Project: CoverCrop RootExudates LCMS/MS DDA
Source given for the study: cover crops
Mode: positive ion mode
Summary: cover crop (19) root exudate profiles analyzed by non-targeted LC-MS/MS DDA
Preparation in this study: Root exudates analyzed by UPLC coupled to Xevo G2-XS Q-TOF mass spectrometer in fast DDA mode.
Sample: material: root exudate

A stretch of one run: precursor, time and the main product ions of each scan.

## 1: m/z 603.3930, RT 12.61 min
mz,intensity
163.1106,28
171.1001,28
225.0161,28
259.0302,100
267.1812,27
298.2150,58
337.1778,27
338.3474,51
393.2273,27
400.8596,31
416.3331,29
461.7890,27
558.4049,30
587.2510,52

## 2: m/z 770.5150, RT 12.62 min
mz,intensity
140.9592,2
175.1438,2
271.2682,5
475.2935,2
506.3420,2
558.3871,2
632.4099,5
660.8606,2
686.3386,3
688.9681,2
735.4006,3
744.5049,7
752.5296,2
770.5225,100

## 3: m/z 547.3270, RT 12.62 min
mz,intensity
115.9562,45
161.1422,63
211.0843,49
260.0816,78
268.2232,43
292.1637,43
349.1834,45
361.1004,47
443.2903,43
463.1936,43
499.4631,100
506.2722,61
507.3586,45
527.9957,61

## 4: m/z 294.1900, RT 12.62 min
mz,intensity
55.0187,31
59.9932,42
105.0699,100
133.0654,75
195.1013,36
209.1196,42
209.1287,41
210.0847,36
222.0757,39
223.1060,44
223.1452,51
237.0514,33
250.1598,34
279.1869,39

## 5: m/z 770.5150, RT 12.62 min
mz,intensity
115.1142,3
179.1135,2
193.1105,3
353.7321,7
382.9748,6
514.1783,2
551.3461,5
569.3377,3
611.0453,2
617.3719,2
647.4225,2
711.7081,2
735.3464,4
770.5174,100

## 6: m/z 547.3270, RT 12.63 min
mz,intensity
80.9519,85
206.8980,67
303.1209,67
345.1689,100
359.0728,67
371.1494,74
391.1104,78
398.7289,93
447.9100,93
470.5455,81
473.3011,89
511.4021,89
529.4569,81
536.0638,74

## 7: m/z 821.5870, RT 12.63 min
mz,intensity
186.1487,5
195.1087,3
245.1650,5
478.3235,3
524.4818,5
613.3611,3
618.8994,4
619.4057,3
754.5380,25
754.5642,8
755.5609,4
788.5253,4
793.3392,3
821.5920,100

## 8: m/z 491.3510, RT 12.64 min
mz,intensity
110.0968,54
149.0060,48
168.0256,57
184.8885,46
187.0274,57
210.0744,100
289.1069,54
347.1985,52
413.3228,48
432.2379,48
437.1332,46
451.2880,72
451.3491,63
474.2128,80

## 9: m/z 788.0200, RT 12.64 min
mz,intensity
256.8253,2
322.2074,2
371.1567,4
387.1197,2
391.2951,2
630.6096,2
653.4668,2
698.5853,2
704.8580,2
706.4976,2
737.5079,3
746.9386,2
758.5214,3
788.0308,100

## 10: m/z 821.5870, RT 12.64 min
mz,intensity
175.1368,9
375.1768,8
474.9103,10
476.4330,9
504.9396,9
565.5349,12
673.4467,11
738.4269,8
754.5471,100
765.5045,9
787.5385,14
794.5733,8
804.0702,11
814.0734,9

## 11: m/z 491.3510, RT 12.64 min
mz,intensity
73.0456,78
80.9448,100
109.0994,72
121.0628,69
252.0226,75
273.2366,97
327.0524,62
329.3355,62
363.1551,72
410.3346,62
417.2520,81
423.2270,94
435.2061,69
451.3077,84

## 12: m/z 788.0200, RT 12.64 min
mz,intensity
119.1072,4
276.2103,5
333.2127,5
393.0681,4
419.2655,4
441.1913,6
577.0468,5
610.0067,9
714.3572,3
743.5371,5
744.4532,3
773.1065,6
781.9805,3
788.0214,100

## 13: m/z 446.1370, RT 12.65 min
mz,intensity
73.0536,25
121.1090,57
147.0681,38
163.1576,24
207.0309,39
209.0294,19
326.9861,40
341.0233,100
342.0065,30
342.0180,37
342.0335,44
343.0258,36
360.3424,39
405.3203,18

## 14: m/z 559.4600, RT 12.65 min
mz,intensity
163.0396,2
194.0820,2
222.1483,100
223.1546,13
252.1380,2
291.2061,2
355.1610,2
389.0551,2
390.2867,2
404.3478,2
499.3026,2
518.3214,2
519.2781,12
520.2733,3

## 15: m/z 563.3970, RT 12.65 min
mz,intensity
124.1120,36
231.2266,49
263.1692,56
317.1962,47
335.2253,66
335.2547,75
380.2889,64
389.2613,41
398.2287,54
439.8263,44
441.7952,83
441.8206,66
470.1325,100
482.1638,47

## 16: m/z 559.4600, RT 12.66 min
mz,intensity
109.1072,3
178.8986,2
222.1469,100
223.1514,10
261.0568,1
371.1809,3
422.1760,1
463.2863,2
476.9773,2
519.2643,10
519.2803,3
519.3834,2
541.5090,1
559.4520,4

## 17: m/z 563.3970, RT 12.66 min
mz,intensity
81.0700,79
148.0799,49
167.0339,51
191.1375,72
243.9688,47
251.1724,100
279.1224,45
293.2086,51
436.3238,49
441.7928,83
460.3076,79
514.4989,51
514.5887,57
546.4265,96

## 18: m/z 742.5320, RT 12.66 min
mz,intensity
117.0897,11
267.1905,8
341.0200,7
441.3233,7
469.2350,6
489.0922,9
549.4905,8
565.0082,8
582.5151,7
641.4349,7
657.3201,6
701.4775,6
716.4847,8
742.5270,100

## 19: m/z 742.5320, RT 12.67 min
mz,intensity
101.0981,40
113.0603,40
114.0713,60
190.1144,43
373.1459,40
426.3202,42
491.0241,42
515.9481,42
538.2166,47
541.8807,45
549.4972,100
598.4150,45
643.4772,51
693.2416,51

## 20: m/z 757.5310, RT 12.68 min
mz,intensity
71.0936,36
177.0955,36
219.0663,29
332.1916,100
339.2332,32
347.1072,33
387.2646,35
410.3390,35
495.0593,33
503.3171,35
562.2115,56
662.4517,35
671.1256,35
747.8701,39

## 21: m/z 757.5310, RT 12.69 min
mz,intensity
184.0723,100
255.1170,19
261.2175,38
281.0496,30
305.1917,19
306.2147,24
321.1803,34
403.0085,64
480.3678,22
504.8015,19
566.8282,20
578.0840,48
713.4523,59
717.6239,24

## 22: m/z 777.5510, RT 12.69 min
mz,intensity
133.0880,15
173.1230,34
175.1276,17
229.1482,34
243.1691,26
249.1684,16
391.3106,24
420.1633,29
607.3536,15
617.1633,14
671.3116,25
699.6165,21
738.0494,15
777.5416,100

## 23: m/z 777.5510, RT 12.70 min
mz,intensity
57.0429,46
173.1229,48
209.1306,100
273.1826,54
302.2059,56
324.7200,70
389.2476,61
435.1498,56
457.1535,76
505.3191,69
659.3860,46
667.4343,50
677.5278,46
679.4587,48

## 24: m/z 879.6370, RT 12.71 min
mz,intensity
139.1527,79
175.1368,63
285.2379,68
335.2306,79
442.2254,68
485.1277,66
539.2102,58
766.4568,100
852.8163,63
853.4631,63
858.5411,66
860.9638,74
869.5250,63
870.8243,79

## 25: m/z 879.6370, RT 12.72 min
mz,intensity
213.1467,2
223.1083,2
235.1601,2
279.1393,2
318.9587,3
408.2768,3
452.4361,4
491.2482,2
512.1372,2
517.3017,3
752.4643,2
866.1262,3
871.1022,2
879.6281,100

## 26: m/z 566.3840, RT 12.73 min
mz,intensity
149.0219,62
166.0844,44
177.1122,20
215.1113,24
284.2629,31
321.2391,24
385.2333,21
397.1664,22
423.2737,100
424.2763,65
442.8028,37
443.7967,30
530.4279,22
531.4662,41

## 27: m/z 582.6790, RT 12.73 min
mz,intensity
152.1024,33
152.1106,100
170.1266,21
252.1942,38
253.2014,20
253.2113,29
326.2365,40
387.3154,19
402.2086,20
413.3345,19
509.6729,16
539.3484,17
564.4521,20
564.4696,26

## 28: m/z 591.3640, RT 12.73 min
mz,intensity
121.0994,11
186.9830,13
193.1557,11
244.1180,13
277.1821,14
283.1653,12
291.2221,17
375.3089,36
399.7721,12
403.2086,10
423.1949,11
424.2200,26
427.1697,15
591.3695,100

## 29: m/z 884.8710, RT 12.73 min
mz,intensity
229.0883,20
397.1624,17
511.4864,49
590.7927,20
600.8118,29
690.2568,22
737.9250,16
764.5307,17
767.3040,100
768.3527,35
769.0078,21
807.3023,37
807.3369,54
808.3387,18

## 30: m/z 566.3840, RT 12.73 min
mz,intensity
121.1029,61
149.0281,47
260.1367,58
297.2760,100
297.2910,47
303.1596,68
392.9464,39
401.2557,42
442.8180,58
443.7918,38
463.2554,38
523.2906,64
525.1352,47
525.3125,95

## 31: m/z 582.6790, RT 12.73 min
mz,intensity
152.1068,53
153.1177,35
216.0702,32
252.1991,56
269.2912,24
326.2309,21
397.2841,27
401.1988,100
411.2556,19
424.2245,22
523.3596,20
537.3935,21
543.3394,20
564.5371,37

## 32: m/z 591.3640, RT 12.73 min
mz,intensity
140.0607,28
148.9688,25
151.1431,22
246.0380,36
268.1757,23
326.2454,29
383.7462,32
395.3395,53
439.3346,23
531.3846,39
565.4963,23
573.4648,26
573.5455,27
591.3646,100

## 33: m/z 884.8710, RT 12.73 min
mz,intensity
519.7488,27
575.3368,27
605.8430,37
611.0704,28
649.2091,31
689.2648,37
767.2800,66
767.3086,100
768.3126,44
799.5212,47
800.4175,42
807.3671,25
834.5197,38
844.9364,26

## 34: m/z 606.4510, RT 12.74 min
mz,intensity
126.9806,29
151.0757,29
177.0619,73
207.0731,53
299.2847,29
366.2860,32
385.2368,47
461.0731,100
507.0556,45
551.3113,37
565.3284,32
571.4436,40
585.7167,75
588.5176,32

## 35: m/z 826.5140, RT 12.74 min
mz,intensity
117.1044,2
159.1084,3
186.1242,3
200.1464,2
203.1376,2
399.2570,2
579.2881,2
614.3309,2
685.3625,2
739.5492,3
796.5353,9
797.5137,3
809.5109,3
826.5203,100

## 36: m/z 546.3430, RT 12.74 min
mz,intensity
165.1655,61
195.1241,43
197.1314,45
280.2074,80
282.1289,49
287.2651,67
289.0997,59
379.2183,71
388.2262,53
447.3442,45
492.3386,100
511.4182,47
519.3250,67
523.9966,47

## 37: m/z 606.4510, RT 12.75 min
mz,intensity
103.0774,79
241.2776,71
271.1437,66
283.1716,71
364.1232,74
376.0821,63
431.3961,95
439.3686,68
455.3677,71
494.7504,68
537.4382,63
549.4254,68
569.4452,76
588.4586,100

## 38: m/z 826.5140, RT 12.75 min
mz,intensity
133.0868,4
325.3069,2
401.0321,2
518.1675,3
537.4609,2
549.4118,2
549.4346,4
599.7988,2
609.3588,2
741.2938,4
796.4934,2
797.0057,2
797.0414,5
826.5179,100

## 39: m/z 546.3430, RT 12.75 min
mz,intensity
89.0606,42
173.0957,42
236.1638,100
249.0680,42
258.8134,48
259.0818,42
341.1697,46
398.1672,48
455.2768,50
484.3667,71
501.2822,48
505.3412,44
506.3542,50
529.3745,44

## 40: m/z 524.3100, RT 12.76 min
mz,intensity
81.0317,42
161.0269,42
205.0300,100
205.2014,73
221.0154,44
300.8017,42
305.2371,56
327.2156,82
409.1213,56
431.3499,44
443.3448,60
461.3691,51
465.3098,42
483.2880,44

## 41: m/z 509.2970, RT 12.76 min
mz,intensity
117.0359,42
133.0943,100
148.0017,41
209.1494,47
224.0939,39
281.2600,47
326.2878,45
392.2393,42
411.2531,95
467.3489,67
468.3106,44
468.3498,67
468.3711,63
479.3380,38

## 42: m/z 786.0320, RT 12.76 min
mz,intensity
174.1369,93
179.1166,69
274.1753,33
317.3060,38
319.2280,49
407.2610,29
413.2640,36
439.3538,69
568.3101,29
700.2551,36
715.4679,34
752.4881,50
752.9864,100
786.0396,83

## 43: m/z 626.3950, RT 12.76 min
mz,intensity
69.0716,69
99.0809,77
115.0801,66
175.0243,60
236.1237,71
343.1959,69
411.2616,74
429.0932,89
466.1901,71
493.3101,80
513.4078,100
523.9972,77
565.1345,63
585.4283,66

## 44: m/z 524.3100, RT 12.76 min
mz,intensity
89.0596,57
131.0879,57
144.1081,89
228.9257,57
235.0347,59
290.9835,81
298.9959,57
327.1429,54
391.0977,86
395.1972,78
483.3223,95
483.3976,100
484.2907,100
484.3499,81

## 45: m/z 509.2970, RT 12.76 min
mz,intensity
127.0753,64
133.0844,100
137.1337,57
220.9352,86
297.1240,70
315.2408,57
366.2153,64
379.2707,57
386.8097,64
428.9138,77
467.3394,91
468.3584,93
470.4706,75
492.1796,68

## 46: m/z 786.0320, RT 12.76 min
mz,intensity
166.0839,38
173.1537,38
184.0841,100
207.1384,77
208.9570,42
284.1822,88
397.2855,65
397.3058,79
633.2023,78
692.4529,56
726.9842,76
752.4775,64
752.5071,84
752.9979,62

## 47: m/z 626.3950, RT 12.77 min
mz,intensity
108.0901,10
124.0869,18
138.9438,7
285.0620,9
297.1626,7
338.2588,8
379.3448,7
409.7518,7
457.3405,9
458.0166,6
485.2669,6
593.3014,9
609.5657,7
626.4003,100

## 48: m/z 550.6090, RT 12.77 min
mz,intensity
90.0593,100
133.0894,66
185.1353,56
213.1088,71
240.1345,90
320.2518,61
384.2827,61
416.2850,78
423.2278,61
505.2617,51
507.2977,51
509.2948,54
531.9987,61
534.0108,61

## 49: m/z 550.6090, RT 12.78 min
mz,intensity
69.0716,63
220.1031,61
279.1500,76
366.3806,66
387.1753,68
398.0756,53
437.3160,79
449.3170,55
468.9931,82
510.3163,66
520.3602,100
527.2984,53
531.8509,53
548.3638,58

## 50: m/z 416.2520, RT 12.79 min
mz,intensity
119.0906,54
123.1209,100
133.1046,51
145.0979,72
146.1047,64
157.1065,97
167.0739,56
176.1565,66
216.1554,69
239.1884,74
247.2535,85
290.0776,52
290.2644,54
380.3390,72

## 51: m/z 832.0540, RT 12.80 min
mz,intensity
249.1394,5
281.0550,9
281.0690,11
355.0667,13
355.0840,15
356.0675,6
356.0862,4
374.3234,6
429.0793,6
429.0999,9
503.3747,5
803.9610,6
821.9939,4
832.0585,100

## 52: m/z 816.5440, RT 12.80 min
mz,intensity
184.0752,5
374.3057,4
414.2766,6
435.1902,6
488.0480,4
488.7730,4
536.2132,4
629.3628,4
640.9758,4
687.9520,5
708.4829,4
708.9789,12
802.9642,5
816.5548,100

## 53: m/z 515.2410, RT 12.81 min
mz,intensity
173.1366,86
255.0548,31
363.1820,63
365.0955,29
391.3490,35
392.9536,29
419.2367,100
429.7176,29
458.3088,60
474.2407,32
474.3007,55
475.3061,35
475.3302,34
513.3610,31

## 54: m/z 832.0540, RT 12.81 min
mz,intensity
219.1632,3
281.0484,7
295.1016,5
305.1413,3
355.0695,34
355.0902,6
356.0616,4
356.0727,5
415.0451,7
416.0390,4
429.0924,6
503.1218,14
577.1212,4
832.0583,100

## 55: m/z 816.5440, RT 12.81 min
mz,intensity
115.0830,17
260.0941,5
442.9915,6
443.3648,7
449.2499,5
664.4352,5
671.4597,5
677.9886,4
686.9387,5
687.9476,8
732.9570,9
749.3119,5
809.5957,5
816.5357,100

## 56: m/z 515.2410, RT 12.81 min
mz,intensity
62.9819,31
146.0846,36
213.8777,33
221.2298,53
318.8332,52
319.1401,30
363.1565,36
363.1763,34
367.2379,33
382.2100,40
384.1842,36
410.3231,40
419.2348,100
475.3194,37

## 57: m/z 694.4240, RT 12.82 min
mz,intensity
218.1333,27
291.1181,24
664.9399,100
665.4298,44
665.4705,39
671.8083,44

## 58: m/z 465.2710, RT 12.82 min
mz,intensity
92.0587,33
119.0848,31
126.0913,74
133.0915,40
235.2027,56
354.2879,28
363.2118,27
387.3001,28
424.2006,56
424.2172,87
424.2356,28
424.9712,36
425.2122,100
425.2266,42

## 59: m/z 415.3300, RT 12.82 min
mz,intensity
95.0888,31
107.0505,48
107.0838,32
109.1005,47
159.1153,44
163.1093,32
163.1538,32
171.1158,31
175.1197,87
215.1533,39
379.3331,48
397.3392,59
397.3548,100
398.3523,63

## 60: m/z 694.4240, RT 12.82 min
mz,intensity
133.0886,28
134.0914,26
415.3119,33
490.3829,59
516.4471,23
553.2015,34
653.6837,28
657.8427,66
658.2216,25
664.9301,82
664.9544,100
665.4402,75
665.9461,26

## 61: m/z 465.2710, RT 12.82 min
mz,intensity
89.0573,20
133.0866,17
239.1598,26
258.1192,22
307.2056,22
307.2527,37
424.2060,33
424.2345,100
425.2051,48
425.2311,68
425.2758,68
425.2982,33
425.3116,31
425.3391,29

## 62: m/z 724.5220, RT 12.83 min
mz,intensity
133.0846,37
224.1824,71
225.1677,34
227.1365,41
447.2899,41
455.3415,37
484.3513,30
589.4005,58
623.2087,33
665.4223,38
666.4985,32
680.1683,40
707.5297,38
712.9230,100

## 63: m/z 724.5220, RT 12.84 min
mz,intensity
175.1338,27
220.1885,53
225.1608,32
360.1219,27
396.2454,32
422.4771,100
434.2251,32
479.9102,39
607.3500,27
652.7518,32
666.4838,54
683.3002,29
706.1445,51
707.4620,29

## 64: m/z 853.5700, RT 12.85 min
mz,intensity
137.1324,3
316.9768,5
430.0980,4
442.4267,3
576.4097,4
583.3946,4
591.8357,3
598.8936,3
630.0013,3
642.4229,5
668.4567,3
670.4343,3
737.1752,3
853.5588,100

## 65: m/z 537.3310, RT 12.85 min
mz,intensity
69.0691,42
151.0836,39
207.0717,23
221.1516,22
281.1996,25
282.2844,21
297.2852,46
318.1316,30
339.2482,24
385.1556,25
413.3223,39
423.2299,100
454.9750,21
497.3383,49

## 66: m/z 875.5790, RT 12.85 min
mz,intensity
113.1398,10
221.0873,6
230.1736,7
336.1421,8
368.3305,11
487.3222,6
642.4109,6
642.9114,11
645.4756,11
653.4167,7
664.4362,6
827.8045,6
858.6945,17
875.5815,100

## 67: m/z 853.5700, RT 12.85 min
mz,intensity
141.0730,2
177.0632,3
252.1579,2
453.2700,3
467.3502,2
510.1081,2
575.2838,2
582.4664,3
599.4006,2
620.4101,3
670.4498,2
837.7401,3
841.0013,2
853.5673,100

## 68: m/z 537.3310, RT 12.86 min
mz,intensity
138.0938,53
175.0395,66
193.0577,74
209.1896,60
265.1143,100
292.2091,91
384.2011,60
410.2188,60
412.9808,57
413.3238,85
441.2180,87
451.2616,81
463.1232,87
496.3018,70

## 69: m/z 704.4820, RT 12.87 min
mz,intensity
163.1028,37
184.0754,41
247.8320,38
423.2291,42
438.2821,39
439.2978,49
476.2761,46
551.7132,58
563.5294,100
670.4434,47
671.9434,41
686.4349,59
691.4929,55
704.4852,77

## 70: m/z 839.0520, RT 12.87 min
mz,intensity
90.0572,50
188.1115,54
319.2329,100
507.2037,78
558.1346,62
584.1862,44
598.9054,40
601.0205,40
611.0981,98
738.5609,40
793.1719,38
800.7328,38
817.2776,54
830.0379,44

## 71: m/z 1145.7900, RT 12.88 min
mz,intensity
86.0964,16
241.1038,22
527.3146,18
576.3766,19
598.3991,17
647.3303,16
709.6865,17
726.4268,25
767.2932,22
848.1636,29
851.5847,35
968.6530,23
1145.8000,100

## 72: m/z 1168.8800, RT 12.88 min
mz,intensity
89.0571,50
205.1497,52
221.1428,76
321.2131,43
622.3170,48
671.0113,59
774.9972,52
801.4738,63
824.4466,50
1043.5956,54
1147.4985,46
1149.7462,61
1151.7206,46
1151.8196,100

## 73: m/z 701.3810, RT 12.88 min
mz,intensity
173.1152,18
196.1099,19
265.1694,19
314.2690,18
339.0777,18
394.2554,28
503.3060,17
503.3258,16
522.4631,15
522.5070,72
540.5076,100
645.3142,29
670.9473,17
684.6291,19

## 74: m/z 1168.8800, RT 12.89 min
mz,intensity
445.1154,60
623.4154,35
761.0825,44
808.2327,33
813.5294,36
1031.3873,100
1101.7318,44
1141.1892,45
1147.9231,38
1151.8542,56
1152.8645,33

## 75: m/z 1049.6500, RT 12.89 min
mz,intensity
102.0976,35
303.2165,67
401.1266,64
567.3693,45
576.8725,38
611.6328,36
635.4283,53
770.3797,69
856.6025,40
882.4156,38
936.4075,100
976.6136,36
987.5397,65
1036.3684,47

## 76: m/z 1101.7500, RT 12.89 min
mz,intensity
461.1793,23
536.8939,45
564.7745,27
582.1113,24
594.1727,24
605.3544,26
702.4771,20
750.6265,20
751.0598,23
752.6702,21
787.7994,21
814.5366,100
876.5215,26
1055.6577,26

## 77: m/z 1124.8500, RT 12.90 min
mz,intensity
133.0840,82
175.1063,72
573.2261,92
680.0772,62
721.5419,56
744.7322,49
806.4034,46
869.7410,51
983.4542,51
1008.7355,51
1042.9858,46
1079.5646,51
1083.9304,64
1108.7776,100

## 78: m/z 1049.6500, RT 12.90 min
mz,intensity
360.7716,57
712.5101,95
752.4981,70
780.0599,51
816.7890,100
833.3195,49
863.0593,65
869.6238,59
959.6051,51
971.0129,81
981.3766,54
1005.5264,62

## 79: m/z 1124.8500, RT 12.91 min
mz,intensity
133.0833,44
291.1662,44
423.2414,58
479.2711,42
554.3742,100
554.8792,58
558.3420,53
705.5199,44
928.8688,44
1064.7826,47
1086.7970,44
1094.2510,80
1107.8149,42

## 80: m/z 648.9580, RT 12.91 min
mz,intensity
165.0855,27
181.0897,40
201.1030,32
337.1423,55
426.9399,27
434.3680,32
450.3246,41
517.2758,33
547.3849,36
562.2920,29
564.4337,100
614.4371,29
630.4118,32
631.4090,32

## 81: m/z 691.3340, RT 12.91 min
mz,intensity
229.0483,54
297.2798,19
297.2923,7
307.1580,6
367.2841,7
395.0748,100
413.2825,7
449.0712,7
488.3305,6
510.3278,8
512.5122,6
549.4282,13
550.5114,7
636.4186,6

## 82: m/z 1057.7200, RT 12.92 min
mz,intensity
505.3765,1
634.4062,1
655.4255,1
709.5192,1
817.5546,2
957.9810,1
958.3979,1
976.0127,1
998.7272,1
1017.0771,2
1039.4482,1
1040.5480,1
1041.1400,1
1057.7083,100

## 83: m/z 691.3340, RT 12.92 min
mz,intensity
229.0462,9
290.8677,6
297.2796,54
297.2954,7
298.2985,11
333.2145,6
366.2240,9
395.0756,100
396.0893,16
397.1728,6
425.7098,7
497.8406,8
554.3658,6
573.4454,6

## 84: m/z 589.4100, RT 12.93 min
mz,intensity
195.1177,8
277.1682,9
279.1321,8
305.2014,7
341.0559,5
409.2261,7
508.9509,6
532.3080,7
532.3497,17
532.3638,9
532.8582,18
554.3565,10
554.4141,8
589.4177,100

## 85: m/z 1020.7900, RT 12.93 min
mz,intensity
97.1063,2
133.0866,2
175.1005,3
177.1173,3
185.0731,2
522.2184,2
523.4931,5
662.3974,3
744.7247,4
953.6646,5
953.6949,5
967.6506,3
979.1019,4
1020.7749,100

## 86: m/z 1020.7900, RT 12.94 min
mz,intensity
477.3853,4
537.2126,3
599.0793,2
620.5230,3
738.8564,6
804.4685,3
891.1888,4
929.5948,6
953.6829,3
975.6957,3
999.6183,3
1020.7748,100

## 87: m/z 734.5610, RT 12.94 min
mz,intensity
81.0723,8
185.0834,9
265.2484,6
282.2832,15
536.4934,6
536.5076,15
554.5129,89
555.5168,47
555.5352,10
556.5286,6
572.5265,100
573.5339,28
677.3596,8
734.5516,14

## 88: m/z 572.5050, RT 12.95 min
mz,intensity
252.2665,21
264.2641,14
264.2776,18
265.2506,11
265.2623,15
272.2711,13
282.2788,100
300.2933,18
536.5072,55
537.5070,11
554.2221,11
554.5130,92
554.5291,30
555.5160,45

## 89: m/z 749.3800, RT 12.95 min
mz,intensity
166.1098,1
280.2162,1
297.2750,3
397.2384,1
423.3195,2
453.0821,1
453.1269,16
454.1158,3
455.2755,1
492.2018,1
559.1924,1
596.2546,1
692.3369,1
749.3886,100

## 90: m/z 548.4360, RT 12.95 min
mz,intensity
125.1322,49
166.0905,53
181.0578,60
185.0222,55
247.1896,49
279.2058,100
293.2097,55
376.3247,55
376.3409,66
377.3011,64
419.7486,64
423.2292,55
485.3068,45
509.2198,74

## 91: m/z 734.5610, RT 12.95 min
mz,intensity
131.0723,7
282.2738,8
300.2973,14
314.2641,7
536.5190,22
554.5154,100
555.5200,29
555.5370,11
572.5198,35
572.5430,33
573.5219,13
573.5407,25
710.1049,10
734.5537,12
